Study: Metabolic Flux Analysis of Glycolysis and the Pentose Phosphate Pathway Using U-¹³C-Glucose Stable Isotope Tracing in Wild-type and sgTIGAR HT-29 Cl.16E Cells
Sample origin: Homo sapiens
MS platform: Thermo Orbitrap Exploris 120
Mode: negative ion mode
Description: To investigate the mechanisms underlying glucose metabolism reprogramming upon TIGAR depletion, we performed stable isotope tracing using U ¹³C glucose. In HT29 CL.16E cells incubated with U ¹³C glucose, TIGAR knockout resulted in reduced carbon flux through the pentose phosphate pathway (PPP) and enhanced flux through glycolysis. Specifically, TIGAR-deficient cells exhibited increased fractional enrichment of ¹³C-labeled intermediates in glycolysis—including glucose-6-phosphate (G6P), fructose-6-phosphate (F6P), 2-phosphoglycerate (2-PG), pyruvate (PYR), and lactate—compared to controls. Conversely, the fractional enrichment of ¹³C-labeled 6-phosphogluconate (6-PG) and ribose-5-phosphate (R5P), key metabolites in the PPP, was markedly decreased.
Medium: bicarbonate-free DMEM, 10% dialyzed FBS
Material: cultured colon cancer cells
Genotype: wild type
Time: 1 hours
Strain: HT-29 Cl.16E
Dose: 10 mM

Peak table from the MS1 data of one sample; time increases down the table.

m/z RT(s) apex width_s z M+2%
827.594 23 4.3e5 3 - -
86.000 23 3.7e5 8 - -
824.581 23 3.4e5 2 - -
249.150 24 1.9e6 2 1 -
357.150 24 1.9e6 4 - -
277.145 24 7.1e5 2 - -
335.220 24 6.3e5 2 - -
748.550 24 5.5e5 4 - -
774.566 24 5.1e5 5 - -
268.236 24 4.7e5 4 - -
607.341 24 3.8e5 3 - -
754.297 24 3.4e5 2 - -
130.087 24 3.1e5 23 - -
321.220 24 3.0e5 3 - -
155.071 24 3.0e5 2 - -
765.504 24 2.5e5 4 - -
356.263 24 1.9e6 3 1 -
792.566 24 1.5e6 5 - -
165.041 24 1.4e6 1 - -
776.581 24 1.4e6 5 1 -
814.561 24 1.2e6 4 1 -
804.577 24 1.1e6 5 1 -
722.514 24 1.0e6 4 1 -
830.591 24 8.5e5 5 - -
799.561 24 8.4e5 5 1 -
370.278 24 8.2e5 2 - -
238.072 24 7.1e5 2 - -
803.600 24 6.1e5 5 - -
804.612 24 6.1e5 5 - -
381.134 24 5.7e5 2 - -
149.010 24 5.5e5 1 - -
90.731 24 5.4e5 5 - -
239.202 24 4.6e5 2 - -
149.061 24 4.5e5 3 - -
872.563 24 4.5e5 5 1 -
803.563 24 4.1e5 4 - -
422.328 24 3.3e5 2 - -
323.169 24 2.9e5 3 - -
128.035 24 2.8e5 3 - -
743.542 24 2.6e5 3 - -
